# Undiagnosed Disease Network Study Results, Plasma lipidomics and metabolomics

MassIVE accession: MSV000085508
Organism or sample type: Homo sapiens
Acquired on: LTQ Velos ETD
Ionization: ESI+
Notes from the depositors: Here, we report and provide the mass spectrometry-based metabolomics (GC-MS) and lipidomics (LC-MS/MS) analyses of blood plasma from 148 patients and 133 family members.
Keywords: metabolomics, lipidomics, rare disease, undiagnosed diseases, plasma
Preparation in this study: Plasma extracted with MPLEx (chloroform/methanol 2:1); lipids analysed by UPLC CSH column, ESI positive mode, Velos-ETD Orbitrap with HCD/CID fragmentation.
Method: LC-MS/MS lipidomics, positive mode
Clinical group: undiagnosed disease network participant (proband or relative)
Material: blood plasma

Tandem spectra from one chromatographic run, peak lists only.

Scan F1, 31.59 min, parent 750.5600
614.350 38; 615.101 25; 663.332 33
664.966 39; 665.759 55; 690.415 76
691.224 64; 692.269 89; 714.590 25
715.565 51; 723.319 32; 731.751 31
732.461 100; 733.589 71

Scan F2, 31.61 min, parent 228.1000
139.926 15; 167.141 9; 168.118 36
169.129 13; 170.114 50; 182.235 12
186.102 39; 187.106 23; 192.057 29
194.147 11; 198.170 9; 200.191 11
210.073 100; 211.224 52

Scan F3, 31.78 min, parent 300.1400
114.004 30; 123.127 18; 200.119 35
210.031 9; 211.151 9; 222.133 15
240.204 34; 244.215 19; 245.049 44
256.263 21; 258.174 25; 265.092 20
282.181 33; 283.057 100

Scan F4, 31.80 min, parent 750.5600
614.111 10; 615.055 12; 663.498 20
665.213 34; 690.587 39; 691.423 22
692.369 43; 714.491 11; 715.572 22
716.529 13; 731.821 12; 732.693 43
733.630 21; 750.567 100

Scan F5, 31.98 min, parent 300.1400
84.082 9; 104.890 11; 113.956 30
195.064 9; 210.174 7; 212.104 17
223.093 22; 237.090 7; 240.205 22
253.935 19; 255.155 13; 258.163 52
282.232 24; 283.155 100

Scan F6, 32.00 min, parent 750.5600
614.416 20; 615.222 13; 620.405 11
636.753 12; 662.105 15; 663.453 18
665.264 31; 688.736 11; 690.354 65
691.384 12; 692.406 64; 715.604 17
732.580 100; 733.596 21

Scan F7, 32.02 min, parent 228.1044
97.133 15; 152.151 8; 167.945 32
169.050 34; 170.057 45; 175.114 12
182.183 37; 186.086 22; 187.034 35
192.130 44; 193.239 32; 210.147 100
211.037 77; 223.966 10

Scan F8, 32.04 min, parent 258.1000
152.049 8; 160.121 9; 165.084 5
181.071 6; 184.178 6; 198.068 20
199.240 6; 200.097 19; 213.264 10
216.139 10; 217.962 8; 226.166 8
240.106 73; 241.188 100

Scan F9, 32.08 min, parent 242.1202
98.070 16; 128.090 10; 158.842 11
168.040 16; 169.146 43; 180.058 7
182.058 100; 183.153 35; 200.168 23
210.134 9; 214.245 14; 223.182 16
224.129 76; 225.065 53

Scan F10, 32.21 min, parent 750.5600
614.127 52; 620.445 25; 626.518 33
663.613 36; 665.392 49; 676.648 29
690.262 60; 691.229 53; 692.335 71
707.702 31; 715.583 29; 731.749 29
732.716 100; 733.657 33

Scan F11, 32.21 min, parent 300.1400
85.112 8; 114.023 13; 152.131 10
165.139 16; 170.916 11; 172.949 18
208.997 27; 223.280 16; 225.165 7
236.967 10; 240.101 20; 241.202 6
245.141 57; 283.181 100

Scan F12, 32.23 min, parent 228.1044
110.109 17; 140.000 10; 156.134 11
167.186 12; 168.037 56; 170.064 54
182.236 21; 185.149 9; 186.159 14
187.120 46; 192.185 69; 193.222 14
210.133 100; 211.163 67

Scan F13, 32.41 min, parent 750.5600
502.322 23; 529.024 21; 576.534 18
614.196 36; 665.182 97; 689.494 19
690.277 73; 691.125 39; 692.269 76
693.269 24; 715.590 39; 731.735 19
732.548 100; 733.586 45

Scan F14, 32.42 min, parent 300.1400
101.100 26; 125.979 19; 138.106 25
139.998 27; 151.921 33; 190.098 30
205.167 16; 211.876 51; 225.939 33
240.122 46; 245.074 100; 255.129 20
268.235 20; 283.156 42

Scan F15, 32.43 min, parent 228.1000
107.039 13; 112.123 13; 123.159 9
167.960 52; 169.015 36; 170.041 40
175.141 8; 182.123 33; 186.009 30
186.996 43; 192.128 36; 193.186 47
210.152 100; 211.188 51

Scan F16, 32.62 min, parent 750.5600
366.198 21; 529.322 19; 578.265 17
614.281 35; 663.459 29; 664.446 19
665.136 58; 690.384 29; 692.220 100
706.311 16; 715.355 31; 731.415 34
732.465 99; 733.466 29

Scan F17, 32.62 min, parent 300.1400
81.117 9; 152.942 12; 165.946 16
190.140 23; 196.174 11; 211.911 34
215.898 16; 238.106 8; 241.199 12
245.307 100; 258.069 17; 282.265 75
283.276 79; 298.165 19

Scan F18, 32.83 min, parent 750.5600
614.166 36; 614.989 25; 618.617 22
620.365 28; 663.449 31; 665.093 82
689.475 25; 690.455 76; 691.712 23
692.548 61; 714.503 22; 715.615 29
732.082 92; 733.231 100

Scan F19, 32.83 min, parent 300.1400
112.107 36; 128.162 10; 156.202 17
159.001 12; 170.064 12; 177.176 27
210.233 15; 226.129 22; 240.034 100
251.248 38; 254.117 20; 266.241 16
282.268 64; 283.275 66

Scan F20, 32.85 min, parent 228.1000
136.082 8; 139.973 12; 155.139 12
168.041 34; 169.198 59; 170.074 31
175.223 9; 182.176 19; 186.111 27
187.111 25; 192.248 40; 193.099 33
210.079 100; 211.076 81

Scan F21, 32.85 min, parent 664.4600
395.264 5; 495.266 24; 496.269 60
551.328 25; 552.332 100; 607.390 6
608.394 60; 629.534 6; 647.546 13
664.461 10

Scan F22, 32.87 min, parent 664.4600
551.334 5; 552.295 18; 607.406 17
608.353 100; 629.471 11; 646.521 9
647.486 8

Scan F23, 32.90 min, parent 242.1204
81.048 11; 123.080 8; 141.058 6
166.166 9; 168.127 7; 169.194 20
182.101 88; 182.960 24; 185.139 9
196.202 12; 198.163 6; 200.039 20
224.080 100; 225.192 24

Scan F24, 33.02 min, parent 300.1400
112.096 37; 153.107 39; 180.221 34
186.198 36; 214.239 33; 219.107 31
220.258 64; 225.067 67; 229.262 37
245.171 88; 247.236 28; 254.005 100
264.249 39; 283.335 59

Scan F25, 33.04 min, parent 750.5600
578.386 27; 614.126 41; 615.065 29
620.434 30; 665.239 60; 676.529 29
690.398 81; 691.432 74; 692.420 48
693.209 31; 715.697 28; 731.950 55
732.703 100; 733.727 22

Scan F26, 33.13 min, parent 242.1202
98.114 14; 154.081 9; 169.090 24
182.092 100; 183.118 18; 184.089 16
195.094 10; 196.089 15; 197.205 13
198.139 11; 200.064 28; 214.125 10
224.116 74; 225.117 45

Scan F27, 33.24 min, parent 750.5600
607.398 30; 614.202 22; 615.088 31
620.515 30; 662.594 31; 663.565 31
665.389 46; 690.285 96; 691.346 36
692.504 74; 706.503 21; 731.815 30
732.714 100; 733.642 60

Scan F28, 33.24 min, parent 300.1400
109.921 21; 113.903 17; 122.940 29
171.100 41; 194.054 89; 201.916 27
212.101 71; 240.080 19; 241.203 100
243.067 16; 244.155 18; 245.039 27
282.176 96; 283.176 93

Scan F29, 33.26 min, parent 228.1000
110.045 10; 112.094 9; 168.041 48
169.041 26; 170.054 30; 182.108 30
186.081 19; 186.948 46; 187.963 7
192.181 53; 193.117 18; 199.801 14
210.094 100; 211.084 75

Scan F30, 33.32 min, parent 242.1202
97.979 23; 156.141 13; 168.987 35
180.892 20; 182.019 98; 182.984 22
184.018 20; 196.162 27; 200.053 18
212.127 14; 213.209 11; 223.271 13
224.040 100; 225.085 33

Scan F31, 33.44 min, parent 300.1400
146.931 20; 152.100 15; 182.104 27
195.043 85; 240.064 48; 241.088 56
245.057 48; 252.177 38; 258.230 13
270.175 36; 281.170 17; 282.353 94
283.205 100; 283.922 25

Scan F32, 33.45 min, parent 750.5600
461.386 25; 614.066 43; 615.092 31
632.574 31; 663.546 56; 665.495 34
690.050 29; 690.906 55; 692.188 75
693.351 22; 707.397 24; 714.932 25
732.595 100; 733.403 28

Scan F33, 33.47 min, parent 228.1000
111.094 10; 112.093 14; 151.107 11
168.122 55; 168.992 21; 170.090 58
181.000 9; 182.108 26; 186.211 20
187.051 46; 193.231 44; 199.948 10
210.111 99; 211.193 100

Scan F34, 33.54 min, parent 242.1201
98.026 10; 106.079 5; 125.088 10
164.094 6; 165.155 6; 169.075 16
182.027 100; 183.097 26; 197.170 7
199.183 10; 200.112 21; 208.046 6
224.231 70; 225.123 34

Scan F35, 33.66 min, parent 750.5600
614.171 30; 615.115 29; 620.530 26
663.602 38; 665.533 26; 690.427 49
691.317 42; 692.403 96; 693.395 24
714.413 25; 715.660 21; 731.855 47
732.676 100; 733.570 50

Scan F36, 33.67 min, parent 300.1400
98.986 12; 110.116 16; 125.963 17
132.028 10; 152.133 38; 168.034 8
209.269 22; 212.130 15; 219.168 17
245.085 55; 257.034 16; 258.168 8
281.983 100; 283.074 64

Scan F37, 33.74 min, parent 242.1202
98.096 13; 154.076 14; 168.108 5
169.107 28; 181.919 92; 183.115 12
187.152 4; 199.963 42; 206.105 12
207.081 11; 214.184 4; 224.146 100
225.244 15; 242.119 15

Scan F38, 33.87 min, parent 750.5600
613.820 34; 614.786 43; 626.546 28
663.211 49; 665.250 54; 668.120 25
689.931 57; 690.557 40; 691.278 26
692.339 67; 704.377 26; 715.510 33
732.484 100; 733.407 53

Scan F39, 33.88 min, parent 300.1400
82.948 53; 95.095 28; 96.039 11
104.959 11; 113.063 78; 122.947 76
152.036 49; 212.257 97; 213.013 51
222.166 100; 226.156 35; 240.148 94
252.035 34

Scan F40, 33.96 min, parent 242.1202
98.048 12; 123.111 11; 142.176 7
156.052 8; 169.155 16; 182.013 100
183.083 13; 184.120 11; 198.965 8
200.156 13; 206.229 15; 223.183 8
224.077 68; 225.203 29
